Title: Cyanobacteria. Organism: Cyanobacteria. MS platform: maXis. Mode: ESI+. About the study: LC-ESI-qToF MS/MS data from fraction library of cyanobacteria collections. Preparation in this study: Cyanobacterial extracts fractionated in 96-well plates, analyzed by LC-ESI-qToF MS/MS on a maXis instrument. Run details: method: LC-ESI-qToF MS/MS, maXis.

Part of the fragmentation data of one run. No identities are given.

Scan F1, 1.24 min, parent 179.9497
97.999: 57
101.003: 999
101.046: 63
102.006: 67
102.928: 63
102.997: 53
105.979: 48
108.997: 72
113.963: 46
120.002: 59
134.956: 80
139.967: 66
141.002: 50
141.961: 107
143.995: 53
146.004: 61
148.972: 55
162.970: 62
168.958: 49

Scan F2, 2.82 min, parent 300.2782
131.093: 50
133.129: 53
140.148: 94
162.972: 89
171.120: 52
173.980: 49
174.931: 41
180.987: 45
197.979: 47
208.168: 57
219.099: 104
220.103: 214
220.930: 44
221.078: 41
222.108: 40
223.062: 44
227.188: 56
239.001: 51
239.127: 43
239.232: 112
240.231: 40
240.987: 107
243.074: 45
249.087: 58
257.256: 50
257.969: 41
258.173: 52
258.253: 51
261.066: 49
263.727: 87
264.230: 42
275.192: 50
282.122: 43
283.169: 46
298.299: 71
300.278: 999

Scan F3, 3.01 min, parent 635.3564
141.070: 41
143.103: 38
145.101: 47
175.071: 76
191.076: 36
217.104: 36
236.121: 34
259.086: 36
271.897: 34
283.186: 40
327.157: 136
328.151: 52
329.094: 34
329.127: 36
329.171: 999
330.092: 68
330.174: 324
331.174: 64
331.187: 43
331.953: 36
332.081: 38
332.192: 25
403.259: 36
433.940: 33
435.508: 51
467.258: 33
503.139: 39
507.756: 36
519.161: 43
559.805: 36
589.946: 36
616.284: 41
633.011: 35
633.225: 36

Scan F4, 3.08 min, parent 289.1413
107.046: 56
123.117: 62
133.916: 48
135.081: 50
136.975: 56
137.092: 56
139.905: 77
144.100: 154
145.110: 58
147.116: 51
151.036: 65
151.075: 55
152.950: 55
160.128: 68
171.119: 48
204.079: 72
209.151: 55
212.089: 52
213.163: 53
229.116: 233
230.119: 51
231.131: 71
232.929: 52
245.026: 52
247.177: 68
249.183: 56
253.196: 56
257.133: 53
265.207: 65
273.220: 122
274.215: 58
287.103: 57
287.124: 110
287.162: 50
287.311: 55
289.142: 999

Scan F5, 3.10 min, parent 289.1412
145.103: 55
155.089: 55
159.120: 63
160.134: 61
160.990: 63
164.990: 76
168.989: 81
169.105: 61
171.114: 70
174.108: 57
174.145: 73
179.104: 82
181.102: 58
183.062: 97
185.093: 63
207.137: 153
213.151: 78
224.034: 60
224.965: 78
228.092: 63
229.123: 138
231.096: 81
231.137: 55
232.127: 67
237.156: 63
244.130: 58
245.132: 66
245.962: 61
246.114: 78
247.163: 76
249.140: 88
253.202: 90
267.088: 70
270.157: 57
273.217: 58
289.140: 999

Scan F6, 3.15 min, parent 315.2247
101.004: 57
102.091: 61
122.097: 64
135.072: 62
138.087: 50
148.033: 74
154.985: 69
172.116: 53
189.005: 66
191.040: 62
214.922: 54
218.124: 55
231.063: 50
231.114: 47
235.064: 87
236.130: 51
237.143: 51
239.001: 51
239.122: 47
242.928: 55
245.226: 47
247.181: 55
257.110: 49
271.166: 49
272.955: 66
272.981: 76
281.177: 49
281.257: 57
295.166: 83
295.905: 53
297.180: 53
303.894: 53
313.178: 100
313.205: 150
315.226: 999

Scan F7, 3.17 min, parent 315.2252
101.000: 69
110.974: 75
119.084: 62
138.063: 72
158.107: 63
160.136: 89
162.975: 75
163.116: 84
178.038: 98
179.083: 84
183.117: 113
204.114: 110
233.112: 63
233.155: 84
235.052: 62
235.247: 65
236.121: 69
237.136: 91
239.010: 87
239.122: 72
239.158: 74
241.120: 62
243.089: 70
257.129: 81
267.159: 81
273.112: 99
282.115: 98
291.203: 62
292.059: 65
292.893: 82
297.170: 75
299.126: 75
308.043: 82
313.122: 77
313.179: 110
315.228: 999

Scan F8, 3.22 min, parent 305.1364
109.061: 57
122.095: 63
127.111: 68
131.089: 89
147.083: 68
149.017: 68
151.075: 75
153.051: 80
158.047: 60
160.138: 78
167.109: 65
176.118: 71
178.960: 68
181.126: 59
182.111: 72
189.130: 63
201.122: 60
209.987: 68
213.128: 111
227.162: 117
229.809: 60
233.164: 66
234.155: 75
235.195: 103
238.076: 68
242.850: 71
243.105: 68
245.146: 65
247.133: 186
282.911: 63
289.189: 72
294.763: 77
301.142: 69
302.252: 83
303.190: 154
305.136: 999

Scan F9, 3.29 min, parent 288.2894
124.051: 95
145.126: 80
146.010: 90
146.128: 95
152.945: 274
158.987: 101
160.133: 78
165.051: 82
165.125: 92
167.131: 131
176.974: 90
187.109: 112
201.077: 82
209.077: 114
217.074: 112
219.096: 80
220.935: 101
223.168: 106
224.098: 90
227.056: 97
228.168: 95
229.154: 97
231.099: 84
233.120: 88
237.119: 78
241.157: 84
242.104: 123
247.082: 90
251.199: 78
254.156: 99
258.071: 78
258.119: 80
273.219: 129
279.146: 95
286.310: 232
288.288: 999

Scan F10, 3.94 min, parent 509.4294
158.032: 57
161.982: 51
173.060: 56
202.958: 51
206.959: 63
211.921: 46
239.158: 105
248.974: 56
261.156: 56
266.209: 999
267.091: 54
267.213: 228
268.237: 68
293.231: 49
295.176: 53
297.156: 51
313.136: 52
319.099: 49
431.175: 56
462.735: 44
468.145: 49
469.412: 61
486.125: 66
507.254: 53

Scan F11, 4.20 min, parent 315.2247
108.048: 111
132.094: 100
133.107: 90
135.045: 83
147.112: 83
149.098: 94
150.064: 98
183.063: 79
185.077: 126
189.166: 94
193.120: 79
207.073: 85
207.139: 83
229.116: 81
239.101: 92
239.163: 143
245.220: 81
248.971: 75
249.103: 90
259.012: 105
263.232: 81
270.092: 100
275.956: 111
276.200: 94
277.038: 85
278.301: 83
286.094: 122
287.267: 96
302.311: 83
308.901: 90
311.192: 113
311.329: 83
313.174: 55
313.216: 181
313.257: 113
315.226: 999

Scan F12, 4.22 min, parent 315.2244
135.121: 72
143.084: 75
153.179: 76
213.177: 54
235.244: 75
238.141: 54
239.160: 185
240.172: 76
246.221: 58
252.105: 60
256.963: 54
263.238: 54
265.234: 89
268.916: 70
271.136: 55
275.162: 67
276.097: 55
281.150: 55
293.268: 66
295.159: 80
311.951: 66
313.105: 60
313.174: 92
313.205: 118
315.223: 999

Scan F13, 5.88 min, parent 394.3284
107.092: 52
150.025: 57
197.012: 52
208.134: 52
264.935: 42
295.186: 79
300.156: 46
307.178: 48
317.213: 125
357.919: 34
361.244: 53
377.878: 45
380.056: 35
392.147: 37
392.272: 39
392.311: 41
394.329: 999

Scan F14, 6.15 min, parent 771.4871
200.119: 51
205.022: 36
205.121: 51
226.944: 60
248.217: 39
325.175: 54
337.104: 42
362.963: 36
397.878: 41
403.259: 39
409.200: 37
419.195: 41
425.815: 37
463.523: 52
471.337: 42
499.880: 37
529.071: 38
566.800: 37
583.828: 38
641.038: 40
652.268: 39
671.324: 38
701.555: 37
705.234: 36
767.506: 38
767.539: 85
771.482: 999

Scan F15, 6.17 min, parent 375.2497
110.877: 28
127.039: 30
158.059: 35
249.100: 30
291.182: 26
301.139: 102
313.887: 27
337.206: 29
353.190: 28
372.723: 38
373.164: 29
373.234: 38
375.250: 999

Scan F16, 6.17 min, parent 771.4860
226.954: 48
372.903: 45
375.250: 73
376.250: 49
379.903: 46
381.126: 48
381.270: 40
394.854: 47
424.887: 41
439.317: 41
456.454: 46
490.430: 43
492.247: 38
498.902: 52
527.273: 42
556.062: 43
579.177: 42
590.918: 38
630.730: 52
647.190: 38
685.358: 27
699.492: 25
764.031: 32
767.525: 26
768.465: 37
768.531: 75
769.414: 38
769.508: 46
771.483: 999

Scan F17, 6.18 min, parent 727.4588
223.130: 28
226.947: 35
254.909: 29
262.118: 36
302.148: 29
309.981: 34
341.215: 39
398.942: 39
437.175: 38
457.888: 31
541.192: 28
625.816: 31
643.353: 31
708.477: 29
713.279: 30
715.285: 34
721.558: 39
723.516: 29
724.357: 38
724.513: 23
727.461: 999

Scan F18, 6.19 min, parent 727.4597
113.059: 34
149.098: 34
158.969: 29
172.071: 36
227.197: 35
243.117: 29
247.174: 38
248.214: 34
302.138: 31
305.172: 33
329.181: 48
347.161: 32
362.940: 45
373.230: 30
399.889: 29
419.828: 33
421.886: 34
450.213: 36
453.182: 29
457.174: 37
468.261: 31
601.322: 30
641.348: 28
671.335: 33
678.444: 29
684.799: 37
723.490: 27
724.494: 53
725.526: 30
725.853: 29
727.458: 999

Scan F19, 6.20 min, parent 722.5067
226.958: 279
247.199: 246
286.906: 234
287.142: 285
291.227: 513
301.139: 409
302.140: 253
313.989: 344
314.882: 279
341.198: 246
417.133: 227
427.200: 260
440.118: 318
441.309: 169
442.296: 260
443.249: 266
445.252: 240
447.898: 240
449.213: 266
463.240: 305
499.329: 246
550.931: 253
556.124: 298
579.187: 285
594.994: 234
624.324: 331
634.795: 266
638.285: 311
641.346: 246
705.522: 272
707.519: 279
707.556: 272
708.489: 234
722.501: 999

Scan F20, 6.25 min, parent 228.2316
99.043: 58
102.089: 62
107.079: 61
116.103: 83
121.066: 79
129.023: 79
131.000: 70
134.952: 64
145.931: 77
161.132: 102
180.035: 70
186.115: 88
186.958: 79
198.130: 67
203.139: 67
219.989: 52
228.231: 999

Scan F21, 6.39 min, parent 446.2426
129.053: 70
135.003: 48
143.070: 63
195.097: 58
203.012: 56
267.192: 59
273.112: 49
335.177: 56
342.025: 69
364.222: 55
375.252: 114
376.255: 93
379.912: 51
403.243: 55
428.377: 55
435.790: 66
444.328: 48
446.243: 999

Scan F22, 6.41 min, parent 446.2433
196.093: 45
209.103: 34
214.044: 40
281.250: 31
302.182: 33
305.374: 34
315.188: 22
316.056: 37
318.963: 44
323.222: 39
341.201: 49
344.234: 31
375.255: 147
376.250: 113
377.269: 56
402.879: 34
403.163: 39
405.192: 38
444.361: 31
446.243: 999

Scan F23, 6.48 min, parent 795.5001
191.100: 74
212.901: 93
219.025: 72
243.092: 74
265.185: 76
284.994: 72
357.121: 103
375.250: 999
376.258: 336
377.286: 78
409.848: 88
416.271: 71
427.350: 59
443.231: 202
445.403: 67
446.197: 88
446.241: 420
447.248: 59
448.236: 181
553.770: 69
589.375: 78
727.413: 72
728.154: 88
754.095: 99
793.392: 80

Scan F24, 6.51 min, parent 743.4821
102.061: 64
143.079: 58
226.948: 50
260.102: 52
319.230: 48
324.382: 61
357.219: 57
375.205: 60
375.244: 229
376.257: 42
377.259: 48
387.239: 49
388.249: 48
388.309: 52
390.985: 66
391.225: 999
391.307: 49
392.231: 489
392.292: 82
392.931: 49
393.228: 199
393.365: 56
394.226: 48
397.243: 49
411.215: 48
429.239: 52
469.917: 49
473.301: 48
475.190: 57
511.026: 58
528.188: 69
563.262: 53
610.123: 46
653.957: 52
661.368: 64

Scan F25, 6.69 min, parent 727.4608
198.119: 74
226.949: 99
317.118: 80
317.859: 71
350.898: 99
357.008: 65
373.227: 69
373.273: 71
375.248: 999
376.252: 292
377.264: 100
378.277: 87
414.268: 65
426.362: 82
441.309: 76
458.149: 65
514.375: 69
567.375: 65
588.835: 67
593.869: 84
618.604: 86
679.928: 73
680.784: 86
725.510: 84
725.564: 69
727.454: 392

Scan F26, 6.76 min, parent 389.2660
133.088: 55
149.024: 35
192.990: 48
219.910: 49
230.902: 54
231.205: 51
239.060: 48
245.060: 45
249.049: 50
249.107: 35
307.077: 37
323.143: 43
347.246: 37
347.339: 43
365.116: 40
368.122: 47
372.231: 49
386.300: 41
387.235: 47
389.264: 999

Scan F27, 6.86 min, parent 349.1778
112.041: 50
112.121: 46
133.026: 43
150.027: 40
176.948: 46
177.091: 34
199.169: 55
200.169: 39
201.077: 41
219.184: 39
221.071: 36
239.081: 80
242.087: 42
288.218: 40
308.976: 44
309.203: 999
310.206: 127
311.213: 36
327.219: 41
328.232: 39
329.242: 38
343.185: 40
347.178: 38
349.177: 431

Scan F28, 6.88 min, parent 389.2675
157.063: 5
309.203: 169
310.206: 37
311.209: 10
389.267: 999

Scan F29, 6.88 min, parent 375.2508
107.092: 23
111.116: 44
112.889: 27
168.144: 38
175.078: 32
201.071: 77
202.051: 33
219.075: 27
227.203: 22
229.076: 26
237.168: 23
239.081: 27
247.089: 23
265.087: 27
288.929: 27
289.706: 31
309.202: 999
309.753: 26
310.207: 233
311.212: 44
312.383: 22
347.216: 35
354.856: 22
358.295: 22
373.229: 28
373.279: 29
375.250: 439

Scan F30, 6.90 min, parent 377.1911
111.117: 37
145.017: 27
198.955: 36
199.075: 32
220.087: 31
221.086: 31
249.112: 22
257.228: 27
265.085: 27
309.099: 24
309.205: 999
310.208: 215
311.213: 26
311.259: 34
327.216: 23
350.223: 22
358.137: 28
375.063: 31
375.251: 371
